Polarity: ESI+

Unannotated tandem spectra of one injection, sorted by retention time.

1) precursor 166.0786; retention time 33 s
[120.0800,1000],
[103.0549,58],
[149.0602,55],
[121.0832,45]

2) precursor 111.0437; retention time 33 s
[111.0437,1000],
[93.0311,36]

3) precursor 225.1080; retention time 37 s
[225.1091,1000],
[181.1429,154],
[191.1525,144],
[189.0059,115],
[208.1029,81],
[110.0645,76],
[209.1520,73],
[113.0623,71],
[159.0268,71],
[219.0536,71],
[206.0430,68],
[207.0628,68],
[209.0446,68],
[122.0074,65]

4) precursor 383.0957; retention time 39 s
[383.0974,1000],
[252.0735,201],
[199.0935,189],
[225.0765,153],
[162.0800,117],
[285.1164,103],
[295.1147,94],
[207.0895,91],
[211.0789,91],
[225.1147,91],
[203.0286,89],
[222.0829,89],
[233.0595,89],
[182.1057,86]

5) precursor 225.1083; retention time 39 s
[225.1100,1000],
[122.1009,104],
[164.0693,67],
[175.0063,67],
[206.1004,67],
[154.0535,65],
[133.1032,61],
[176.0387,61],
[159.0582,59],
[134.0593,57],
[190.0319,57],
[111.0336,51],
[151.0781,51],
[152.1250,51]

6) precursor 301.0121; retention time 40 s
[221.0579,1000],
[186.0891,748],
[223.0524,218],
[222.0613,188],
[299.1468,165],
[185.0887,154],
[299.0915,128],
[299.1128,105],
[167.0723,96],
[169.0634,90],
[80.0454,83],
[102.0913,79],
[139.0374,73],
[157.0912,66]

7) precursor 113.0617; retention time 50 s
[113.0604,1000],
[85.0641,615],
[97.0652,198]

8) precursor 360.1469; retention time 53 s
[199.0581,1000],
[155.0718,226],
[181.0548,220],
[123.0403,202],
[140.0473,197],
[217.0741,191],
[200.0940,170],
[280.0826,150],
[183.1057,120],
[205.1036,120],
[172.0587,100],
[216.0982,100],
[230.1078,100],
[173.0764,94]

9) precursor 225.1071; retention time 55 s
[225.1095,1000],
[180.0936,179],
[207.0963,145],
[171.0858,137],
[209.0729,131],
[207.0739,129],
[178.0823,109],
[97.0662,101],
[209.1219,98],
[99.0417,95],
[153.0287,89],
[167.1043,89],
[187.1061,89],
[189.1233,78]

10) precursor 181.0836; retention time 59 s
[181.0849,1000],
[163.0594,70],
[165.0927,70],
[115.0151,50],
[141.9553,49],
[123.0798,43],
[138.0438,43],
[123.0424,42],
[179.0863,42],
[86.0578,37],
[107.0706,35],
[95.0854,33],
[129.0392,32],
[135.0892,30]

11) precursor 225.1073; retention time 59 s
[225.1105,1000],
[191.1031,89],
[111.1127,69],
[170.0779,65],
[201.0588,58],
[178.0728,56],
[207.0978,54],
[165.0927,52],
[165.1163,52],
[97.0209,44],
[129.0931,44],
[83.0486,40],
[207.0484,40],
[223.1158,34]

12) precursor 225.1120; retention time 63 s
[225.1099,1000],
[207.1063,82],
[189.0964,68],
[181.0465,43],
[153.0916,37],
[170.0865,36],
[179.0724,36],
[181.0831,34],
[125.0906,33],
[145.0986,30],
[98.9830,29],
[155.9759,29],
[184.9594,29],
[198.1369,29]

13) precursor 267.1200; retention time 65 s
[267.1217,1000],
[230.0755,104],
[197.9576,101],
[132.0404,90],
[212.0729,86],
[219.1197,83],
[142.0404,74],
[163.0917,74],
[181.0994,74],
[125.0750,63],
[165.0425,63],
[235.0519,63],
[210.0712,59],
[164.0740,56]

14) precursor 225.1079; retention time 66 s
[225.1092,1000],
[194.0509,64],
[207.1289,60],
[207.0997,55],
[114.1040,50],
[209.1369,48],
[139.1236,41],
[216.9665,35],
[165.0838,34],
[206.0714,32],
[123.0861,29],
[145.0977,29],
[147.1155,29],
[218.9994,29]

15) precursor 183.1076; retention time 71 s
[165.0919,1000],
[123.0822,595],
[125.0610,577],
[137.1006,318],
[155.1050,234],
[168.0329,196],
[159.9723,181],
[93.0709,178],
[166.0955,171],
[113.0594,156],
[165.0546,121],
[137.0574,118],
[159.0751,103],
[139.1013,100]

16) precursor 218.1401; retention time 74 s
[183.1014,1000],
[201.1086,125],
[99.0431,99],
[165.0930,95],
[141.0899,76],
[155.1055,69],
[182.0903,59],
[119.0876,45],
[174.0821,41]

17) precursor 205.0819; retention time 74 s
[205.0844,1000],
[147.0410,164],
[169.0815,105],
[125.0960,94],
[153.0906,88],
[123.0807,82],
[132.0833,82],
[124.0840,79],
[149.0943,79],
[165.0547,79],
[187.0950,76],
[86.0975,74],
[163.1079,74],
[151.0788,68]

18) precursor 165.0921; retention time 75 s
[123.0796,1000],
[165.0885,404],
[148.1051,115],
[148.1207,107],
[147.0810,98],
[137.0928,87],
[109.0963,75],
[123.0132,64],
[91.0524,56],
[146.0946,56],
[122.9616,49],
[96.0817,47],
[156.0388,47],
[106.0789,42]

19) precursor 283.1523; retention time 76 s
[283.1517,1000],
[138.0392,126],
[84.9602,119],
[265.0431,119],
[165.1104,116],
[164.9063,105],
[125.0596,92],
[223.0886,92],
[173.0464,88],
[237.1401,88],
[121.1062,85],
[149.0990,85],
[155.0358,85],
[265.1479,85]

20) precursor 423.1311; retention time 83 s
[223.0953,1000],
[225.1102,646],
[291.0843,538],
[139.0384,351],
[123.0441,150],
[207.0654,93],
[224.1017,85],
[147.0437,73],
[165.0543,69],
[226.1120,52],
[148.0461,42],
[227.1149,41]

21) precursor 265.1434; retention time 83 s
[265.1457,1000],
[89.0595,718],
[175.1091,692],
[175.0766,577],
[169.0461,461],
[161.0979,423],
[123.0465,410],
[127.0709,397],
[155.1077,397],
[235.0991,397],
[209.0683,372],
[209.1162,372],
[145.1009,359],
[199.0967,346]

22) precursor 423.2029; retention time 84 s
[291.0868,1000],
[223.0938,963],
[225.1095,721],
[139.0383,390],
[123.0461,138],
[165.0519,131],
[224.0967,110],
[249.0807,69],
[292.0899,63],
[221.0795,58],
[207.0659,50],
[166.0627,47]

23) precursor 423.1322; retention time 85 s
[223.0943,1000],
[291.0858,819],
[225.1102,727],
[139.0381,429],
[123.0460,176],
[224.0992,143],
[292.0882,83],
[165.0565,74],
[140.0420,71],
[147.0441,60],
[226.1153,57],
[161.0581,53],
[207.0972,47],
[273.0767,47]

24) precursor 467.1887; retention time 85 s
[467.1872,1000],
[267.1217,937],
[267.1544,291],
[223.0995,237],
[225.1091,213],
[269.1364,171],
[396.0214,126],
[205.0320,120],
[163.0430,96],
[257.0978,93],
[123.0405,90],
[268.1210,90],
[283.1582,90],
[115.0416,84]

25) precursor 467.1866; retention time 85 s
[467.1881,1000],
[267.1176,556],
[223.0960,358],
[269.1352,332],
[225.1061,233],
[268.1281,188],
[265.1017,185],
[253.1233,128],
[287.0808,112],
[273.1152,105],
[465.2168,102],
[267.1611,93],
[207.0927,89],
[204.9921,86]

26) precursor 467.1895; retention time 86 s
[467.1881,1000],
[267.1201,398],
[225.1088,161],
[223.0932,143],
[269.1328,111],
[211.0881,104],
[283.1505,94],
[266.1410,76],
[287.1482,72],
[197.0482,70],
[98.9751,65],
[215.0701,63],
[267.0894,61],
[222.1344,59]

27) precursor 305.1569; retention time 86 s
[305.1547,1000],
[137.0603,257],
[123.0436,130],
[142.1049,127],
[234.0573,121],
[97.0657,114],
[151.0424,111],
[227.0816,95],
[127.0406,92],
[153.0441,89],
[207.0486,83],
[216.0938,83],
[282.1222,83],
[91.0536,79]

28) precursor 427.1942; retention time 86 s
[225.1095,1000],
[223.0897,303],
[265.1422,234],
[226.1126,174],
[161.0996,64],
[425.1843,54],
[183.0969,52],
[209.9862,52],
[227.1224,52],
[293.0964,49],
[204.1177,46],
[247.1413,46],
[230.1028,45],
[225.0675,43]

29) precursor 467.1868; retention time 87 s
[467.1846,1000],
[267.1219,482],
[225.1106,209],
[268.1210,184],
[269.1296,171],
[203.0576,146],
[255.1212,146],
[223.1009,136],
[311.1244,114],
[137.0581,105],
[390.7793,105],
[265.1422,102],
[284.1582,95],
[322.0821,95]

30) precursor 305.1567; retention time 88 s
[305.1587,1000],
[137.0605,165],
[303.0884,63],
[138.0658,51],
[85.0257,50],
[151.0425,50],
[175.0578,50],
[217.0925,48],
[271.1548,48],
[169.0614,47],
[183.1027,47],
[269.0630,47],
[167.0715,44],
[183.0644,44]

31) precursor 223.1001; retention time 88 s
[185.0670,1000],
[131.9995,927],
[207.0963,854],
[205.0710,805],
[213.0728,805],
[195.0379,781],
[177.0081,708],
[139.0735,634],
[111.0728,610],
[144.0754,585],
[93.0729,537],
[155.9726,537],
[189.1221,537],
[164.1122,512]

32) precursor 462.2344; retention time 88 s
[265.1443,1000],
[247.1354,190],
[145.0488,141],
[291.0915,135],
[161.0965,131],
[369.1414,131],
[145.1027,128],
[248.1323,128],
[133.0995,124],
[350.1028,107],
[97.0627,103],
[239.0832,103],
[444.2246,100],
[86.0981,97]

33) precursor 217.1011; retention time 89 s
[183.1026,1000],
[144.0823,285],
[99.0451,218],
[217.1034,201],
[165.0916,199],
[137.0940,134],
[184.0923,98],
[199.0977,96],
[79.0596,91],
[155.1074,91],
[202.0522,89],
[141.0531,79],
[201.1114,79],
[127.0766,77]

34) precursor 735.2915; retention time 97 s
[291.0860,1000],
[123.0449,167],
[139.0390,163],
[445.1198,146],
[165.0499,142],
[292.0911,118],
[265.1467,105],
[310.0569,79],
[189.0548,73],
[249.0737,69],
[235.0934,64],
[293.0963,64],
[467.1673,64],
[472.6580,64]

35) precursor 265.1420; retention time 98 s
[265.1460,1000],
[119.0848,266],
[235.1307,203],
[247.1326,203],
[135.0831,191],
[175.0729,182],
[187.1093,179],
[131.0853,176],
[235.1034,152],
[187.0758,149],
[117.0729,143],
[246.1140,143],
[147.0789,128],
[153.0860,125]

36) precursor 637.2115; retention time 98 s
[291.0854,1000],
[139.0387,369],
[292.0894,220],
[123.0446,208],
[185.0783,107],
[165.0577,65],
[207.0616,56],
[217.0980,54],
[189.0598,53],
[321.0940,43],
[312.1156,40]

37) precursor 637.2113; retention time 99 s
[291.0846,1000],
[139.0388,573],
[292.0882,194],
[185.0826,124],
[123.0409,80],
[165.0472,70]

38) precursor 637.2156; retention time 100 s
[291.0848,1000],
[139.0390,625],
[292.0917,271],
[165.0541,205],
[123.0427,160],
[185.0796,149],
[207.0628,141],
[293.0912,80],
[151.0355,57],
[124.0455,46],
[186.0837,45]

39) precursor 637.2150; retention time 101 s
[291.0871,1000],
[139.0396,402],
[292.0866,172],
[123.0434,127],
[165.0543,96],
[207.0680,86],
[185.0789,71],
[467.1894,47],
[147.0451,44],
[291.1339,42],
[483.1674,41]

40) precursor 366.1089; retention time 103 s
[185.0799,1000],
[153.0540,239],
[321.1205,195],
[186.0874,193],
[251.0823,150],
[98.9751,100],
[285.0837,95],
[301.0634,84],
[347.2288,80],
[364.2031,80],
[202.0478,75],
[233.0755,75],
[137.0922,73],
[220.1187,70]

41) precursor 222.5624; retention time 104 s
[179.0997,1000],
[211.0511,978],
[157.0315,894],
[143.0017,829],
[105.0714,787],
[135.0792,766],
[123.0400,638],
[128.9840,638],
[144.9903,638],
[183.0617,596],
[220.0526,596],
[181.0883,574],
[164.0558,553],
[147.0798,532]

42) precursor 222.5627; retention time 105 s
[185.0851,1000],
[191.0621,907],
[210.0252,860],
[142.0294,837],
[134.0946,814],
[131.9933,790],
[212.0198,790],
[192.0576,767],
[155.0042,721],
[177.0957,721],
[180.0252,698],
[187.0956,674],
[206.1199,674],
[81.0706,628]

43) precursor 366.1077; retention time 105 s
[185.0809,1000],
[153.0541,395],
[321.1213,227],
[285.0824,213],
[154.0594,134],
[186.0868,116],
[207.1016,99],
[294.0850,99],
[125.0581,83],
[322.1184,83],
[359.0800,77],
[235.0518,73],
[134.9923,71],
[274.0677,71]

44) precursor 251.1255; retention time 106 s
[251.1248,1000],
[143.1100,36],
[205.0584,36],
[81.0733,33],
[222.1000,33],
[84.0805,31],
[227.0726,31],
[232.1445,29],
[207.0442,28],
[145.0089,27],
[173.1272,27],
[177.1088,27],
[193.0813,25],
[213.1348,25]

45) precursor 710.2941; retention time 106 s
[185.0810,1000],
[369.1173,364],
[347.1349,333],
[153.0557,195],
[186.0823,154],
[154.0620,64],
[203.0630,43],
[366.1004,42]

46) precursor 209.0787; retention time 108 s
[209.0747,1000],
[129.0902,114],
[99.0458,97],
[199.0694,87],
[169.0552,82],
[167.1434,78],
[173.1351,78],
[151.1163,76],
[133.1008,72],
[95.0479,70],
[207.0966,70],
[85.9617,66],
[147.0534,66],
[203.0585,66]

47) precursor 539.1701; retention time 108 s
[366.1079,1000],
[369.1135,272],
[185.0793,262],
[283.1529,181],
[297.1280,179],
[323.1562,156],
[315.0779,106],
[381.1851,103],
[125.0580,101],
[289.1375,98],
[366.1667,98],
[343.0996,93],
[244.0358,91],
[365.9800,91]

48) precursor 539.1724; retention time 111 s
[366.1085,1000],
[185.0811,377],
[367.1046,139],
[186.0862,130],
[295.0871,119],
[154.0606,102],
[139.0376,91],
[125.0579,83],
[153.0562,82],
[251.1284,82],
[280.0342,82],
[332.1524,78],
[403.0755,78],
[171.0475,74]

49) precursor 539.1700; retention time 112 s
[366.1060,1000],
[185.0827,725],
[181.0518,232],
[367.1140,184],
[239.0892,169],
[283.1487,167],
[281.1345,154],
[369.0999,139],
[297.1313,121],
[280.0207,116],
[267.1406,104],
[279.1257,99],
[308.0285,99],
[169.0456,96]

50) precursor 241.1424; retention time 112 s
[241.1422,1000],
[223.0870,141],
[125.0988,130],
[185.0791,127],
[234.1182,127],
[205.0866,114],
[165.0900,109],
[195.1053,109],
[203.0909,98],
[137.0946,96],
[146.0972,93],
[114.1026,90],
[129.0751,85],
[123.0373,82]

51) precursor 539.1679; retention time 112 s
[366.1074,1000],
[185.0818,271],
[251.1262,240],
[369.1186,227],
[285.0812,200],
[283.1509,183],
[359.1001,183],
[367.1166,136],
[385.0781,126],
[294.0803,123],
[163.0717,116],
[355.1185,114],
[323.1455,111],
[281.1322,104]

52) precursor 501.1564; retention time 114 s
[501.1605,1000],
[313.1625,128],
[283.1472,87],
[241.1447,68],
[499.1404,55],
[323.6860,52],
[323.1535,51],
[499.1750,51],
[251.0780,49],
[369.1110,48],
[432.1338,46],
[176.0630,41],
[194.0568,41],
[283.0722,41]

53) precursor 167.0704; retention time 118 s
[167.0672,1000],
[125.0368,159],
[121.0603,143],
[152.0450,104],
[124.0509,94],
[110.0683,91],
[136.0849,91],
[151.0764,91],
[107.0853,88],
[95.0863,84],
[138.0695,75],
[149.0573,68],
[84.9563,65],
[93.0703,65]

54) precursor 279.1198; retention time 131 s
[279.1196,1000],
[223.0988,46],
[186.9677,44],
[207.1233,40],
[186.0865,38],
[227.0552,38],
[231.0674,37],
[255.0967,37],
[264.0955,36],
[147.1163,35],
[189.1179,35],
[222.1190,35],
[181.9980,34],
[263.0988,32]

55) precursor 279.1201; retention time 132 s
[279.1192,1000],
[99.0427,217],
[213.0885,125],
[117.0673,103],
[261.1193,103],
[225.1120,87],
[135.0846,80],
[264.1466,80],
[147.1130,78],
[153.0985,71],
[243.1617,71],
[221.0926,67],
[146.0375,65],
[152.1301,65]

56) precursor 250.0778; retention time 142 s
[250.0790,1000],
[193.0606,952],
[201.0087,301],
[107.0499,250],
[185.0375,220],
[237.0264,220],
[98.9738,213],
[115.0420,181],
[185.0605,179],
[99.0471,167],
[195.0159,167],
[158.9966,154],
[110.9736,133],
[219.0175,131]

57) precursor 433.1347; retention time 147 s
[185.0813,1000],
[153.0542,138],
[186.0831,114],
[415.2515,97],
[154.0595,92],
[125.0591,81],
[170.0608,49]

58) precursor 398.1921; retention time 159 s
[266.1489,1000],
[248.1394,353],
[267.1533,133],
[398.1905,106],
[150.0664,93],
[396.2019,75],
[170.1096,56],
[133.0839,55],
[116.9840,45],
[153.0521,45],
[149.0609,41],
[321.1363,41]

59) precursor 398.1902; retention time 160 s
[266.1504,1000],
[248.1404,256],
[398.1859,166],
[167.0694,96],
[150.0649,93],
[233.1176,73],
[267.1459,68],
[152.0695,62],
[193.0958,58],
[149.0924,57],
[187.0696,53],
[294.0933,53],
[169.1265,49],
[266.2294,48]

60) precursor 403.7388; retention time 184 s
[89.0582,1000],
[177.1115,710],
[395.2235,503],
[210.1170,497],
[133.0853,443],
[232.1321,399],
[166.0895,377],
[395.7278,377],
[144.0787,254],
[387.1427,210],
[384.2356,194],
[188.1031,191],
[183.0999,186],
[351.2094,186]

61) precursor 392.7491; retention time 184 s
[133.0840,1000],
[177.1096,873],
[89.0583,816],
[262.1527,533],
[188.1031,500],
[155.0988,447],
[391.2018,299],
[384.2373,293],
[166.0860,290],
[102.0682,228],
[124.0809,210],
[167.0731,204],
[391.1669,189],
[174.0985,166]

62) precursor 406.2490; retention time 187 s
[89.0595,1000],
[133.0845,625],
[177.1125,527],
[102.0687,348],
[155.0972,318],
[124.0819,312],
[221.1372,245],
[199.1251,148],
[90.0606,104],
[111.0737,104],
[146.0902,94],
[181.0495,84],
[243.1472,80],
[351.2106,80]

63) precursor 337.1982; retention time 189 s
[337.1975,1000],
[335.1861,256],
[177.0878,53],
[195.1033,44],
[263.0912,39],
[152.0638,35],
[179.0851,35],
[221.1215,34],
[237.1473,34],
[319.1895,34],
[167.0686,33],
[111.0804,32],
[141.0892,32],
[191.1070,31]

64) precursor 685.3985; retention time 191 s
[685.4005,1000],
[367.2098,61],
[683.3624,47],
[365.1963,39],
[351.1798,37],
[354.2238,34],
[437.2046,33],
[681.4355,33],
[423.2257,30],
[682.4378,30],
[381.1410,28],
[251.1237,26],
[265.1248,25],
[375.2112,25]

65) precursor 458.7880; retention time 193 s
[133.0867,1000],
[89.0586,547],
[177.1125,358],
[221.1392,357],
[144.0777,268],
[210.1175,189],
[102.0668,168],
[188.1057,158],
[243.1508,146],
[199.1248,142],
[155.0961,137],
[87.0422,120],
[175.0900,106],
[353.2158,103]

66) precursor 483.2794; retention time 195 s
[133.0850,1000],
[89.0605,757],
[188.1031,606],
[481.2451,545],
[221.1382,539],
[177.1121,441],
[166.0913,344],
[144.0779,263],
[199.1260,169],
[155.0985,145],
[232.1283,128],
[210.1172,124],
[185.0830,110],
[102.0668,100]

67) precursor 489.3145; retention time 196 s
[133.0875,1000],
[177.1126,910],
[483.2746,618],
[188.1078,597],
[89.0592,549],
[144.0788,514],
[472.2917,507],
[221.1339,444],
[309.1903,424],
[159.0998,375],
[480.7944,354],
[484.2935,354],
[123.0782,347],
[471.3163,347]

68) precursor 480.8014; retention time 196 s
[479.2568,1000],
[133.0847,947],
[479.2258,943],
[177.1149,853],
[89.0584,577],
[221.1393,319],
[199.1231,312],
[124.0793,275],
[210.1200,275],
[309.1837,262],
[149.0970,215],
[221.1090,211],
[188.0993,201],
[137.0909,195]

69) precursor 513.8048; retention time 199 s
[133.0855,1000],
[177.1123,644],
[89.0586,404],
[210.1160,281],
[199.1260,275],
[511.2840,261],
[511.3265,240],
[221.1389,237],
[511.2476,233],
[188.1044,231],
[232.1354,226],
[513.8034,191],
[243.1508,189],
[134.0860,185]

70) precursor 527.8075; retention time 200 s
[177.1127,1000],
[133.0854,911],
[89.0605,681],
[525.2798,348],
[188.1004,293],
[221.1351,247],
[232.1317,247],
[243.1527,217],
[166.0912,186],
[239.1460,182],
[155.1036,181],
[181.0482,167],
[87.0431,163],
[254.1430,158]

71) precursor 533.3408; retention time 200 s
[133.0840,1000],
[221.1373,817],
[89.0599,803],
[527.3074,669],
[524.8238,570],
[527.8087,521],
[166.0927,426],
[177.1145,384],
[144.0778,359],
[188.1004,359],
[199.1248,338],
[232.1291,327],
[525.3187,320],
[210.1176,306]

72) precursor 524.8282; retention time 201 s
[133.0865,1000],
[89.0608,867],
[523.2645,482],
[523.2866,464],
[177.1104,412],
[199.1250,342],
[210.1173,295],
[181.0472,288],
[131.0694,218],
[188.1021,204],
[155.0983,192],
[221.1330,192],
[166.0892,187],
[209.1216,166]

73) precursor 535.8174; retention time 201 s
[527.3074,1000],
[133.0840,490],
[166.0911,446],
[89.0611,405],
[533.2761,377],
[144.0764,354],
[188.1021,310],
[524.8339,282],
[527.8091,282],
[276.1539,272],
[309.1519,269],
[307.1503,221],
[177.1147,218],
[179.1096,218]

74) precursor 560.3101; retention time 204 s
[560.3088,1000],
[133.0847,532],
[89.0598,453],
[177.1107,339],
[155.0978,249],
[166.0898,136],
[199.1246,131],
[221.1410,131],
[557.8279,116],
[243.1536,107],
[131.0720,89],
[558.3404,89],
[164.1057,81],
[549.8185,76]

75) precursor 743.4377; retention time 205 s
[743.4387,1000],
[740.9019,66],
[435.2379,61],
[293.2129,58],
[419.2104,58],
[383.2073,57],
[133.0859,53],
[741.4238,52],
[732.3965,51],
[253.0779,50],
[167.1085,48],
[177.1090,47],
[332.1839,46],
[395.2148,46]

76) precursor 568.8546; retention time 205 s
[184.0732,1000],
[567.3114,407],
[133.0852,398],
[89.0591,308],
[177.1082,230],
[166.0900,203],
[188.1041,157],
[210.1141,136],
[144.0773,135],
[566.2877,97],
[568.8527,93],
[560.3405,89],
[125.0020,88],
[267.1559,86]

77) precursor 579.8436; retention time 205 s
[579.8461,1000],
[133.0854,824],
[89.0589,651],
[571.8380,496],
[209.0806,466],
[571.3287,445],
[568.8542,355],
[177.1107,334],
[577.3387,245],
[577.3024,218],
[339.1181,206],
[210.1163,203],
[188.0811,185],
[370.1392,173]

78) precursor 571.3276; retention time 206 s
[184.0740,1000],
[359.1510,542],
[133.0840,456],
[569.3278,450],
[89.0588,322],
[568.3138,261],
[221.1384,260],
[209.1459,161],
[188.1015,134],
[283.1354,111],
[360.1408,111],
[232.1333,107],
[389.1655,105],
[361.1629,103]

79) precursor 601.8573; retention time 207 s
[601.8632,1000],
[89.0603,846],
[133.0871,523],
[593.3413,445],
[177.1134,401],
[254.1446,309],
[594.3460,301],
[591.3743,249],
[210.1146,186],
[599.3152,178],
[147.0399,165],
[599.8829,162],
[188.1045,154],
[590.8674,154]

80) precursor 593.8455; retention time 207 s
[89.0595,1000],
[133.0865,635],
[265.1654,208],
[177.1112,202],
[254.1462,182],
[349.1932,171],
[188.1024,165],
[102.0695,141],
[189.1246,131],
[187.1110,116],
[181.0821,110],
[591.3789,108],
[203.0668,100],
[251.0989,94]

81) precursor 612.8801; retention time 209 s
[133.0855,1000],
[177.1116,649],
[89.0587,592],
[221.1371,554],
[611.3434,484],
[611.3129,481],
[612.8837,354],
[210.1200,316],
[167.0702,304],
[610.3203,263],
[609.3630,247],
[254.1426,244],
[199.1255,240],
[188.1022,203]

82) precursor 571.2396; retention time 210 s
[207.1001,1000],
[161.0945,754],
[165.0899,709],
[225.1132,600],
[184.0722,569],
[185.0795,473],
[189.0935,320],
[568.3151,277],
[387.1592,274],
[567.8181,210],
[569.3227,193],
[275.0930,176],
[137.0943,170],
[226.1184,121]

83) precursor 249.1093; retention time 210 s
[249.1069,1000],
[99.0420,66],
[166.0773,64],
[85.0637,55],
[105.0719,55],
[123.0793,55],
[208.9961,55],
[223.1319,55],
[247.0788,55],
[108.0886,53],
[162.0508,53],
[165.1271,53],
[174.0800,53],
[215.1352,51]

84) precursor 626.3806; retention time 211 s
[623.0331,1000],
[624.0302,266],
[177.1130,223],
[89.0599,164],
[133.0852,134],
[184.0757,122],
[199.1246,115],
[221.1383,113],
[243.1508,86],
[541.0068,82],
[622.0200,82],
[623.3385,78],
[623.3048,70],
[623.8621,63]

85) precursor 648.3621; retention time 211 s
[648.3629,1000],
[645.8856,332],
[637.3683,243],
[646.3809,213],
[177.1133,171],
[645.3522,128],
[89.0610,117],
[638.3716,110],
[133.0837,100],
[188.1091,84],
[232.1305,83],
[365.1918,76],
[243.1492,66],
[478.1920,50]

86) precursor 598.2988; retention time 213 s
[184.0737,1000],
[598.3006,849],
[595.3574,258],
[596.3607,134],
[185.0766,96],
[596.3221,96],
[596.2786,54],
[291.1538,49],
[287.1672,40],
[423.1980,40]

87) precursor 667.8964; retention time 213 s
[337.2008,1000],
[89.0587,896],
[665.3503,888],
[177.1164,880],
[351.2144,856],
[667.8970,824],
[659.8809,680],
[665.4080,568],
[659.3890,552],
[184.0724,544],
[133.0859,512],
[265.1703,496],
[352.2250,456],
[219.1006,424]

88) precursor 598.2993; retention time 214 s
[184.0723,1000],
[598.2975,524],
[595.3554,116],
[596.3536,67],
[185.0766,59]

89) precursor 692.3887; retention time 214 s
[692.3851,1000],
[351.2150,575],
[689.9144,435],
[690.4139,289],
[367.2140,184],
[689.3798,116],
[352.2154,102],
[349.1677,99],
[165.0874,91],
[349.1995,91],
[363.1832,89],
[681.8845,84],
[365.2023,76],
[163.0723,68]

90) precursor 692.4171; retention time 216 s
[351.2161,1000],
[690.4117,543],
[133.0847,533],
[177.1098,503],
[689.9083,440],
[221.1411,417],
[89.0582,407],
[349.1982,381],
[365.1907,298],
[363.1668,195],
[265.1416,185],
[183.0959,179],
[391.2083,179],
[232.1325,176]

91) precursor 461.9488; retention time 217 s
[133.0850,1000],
[89.0584,694],
[177.1137,543],
[459.2257,543],
[460.2228,288],
[102.0681,189],
[175.0828,177],
[221.1406,177],
[249.1816,177],
[347.1455,177],
[151.0712,174],
[173.0994,153],
[178.1210,150],
[225.1072,147]
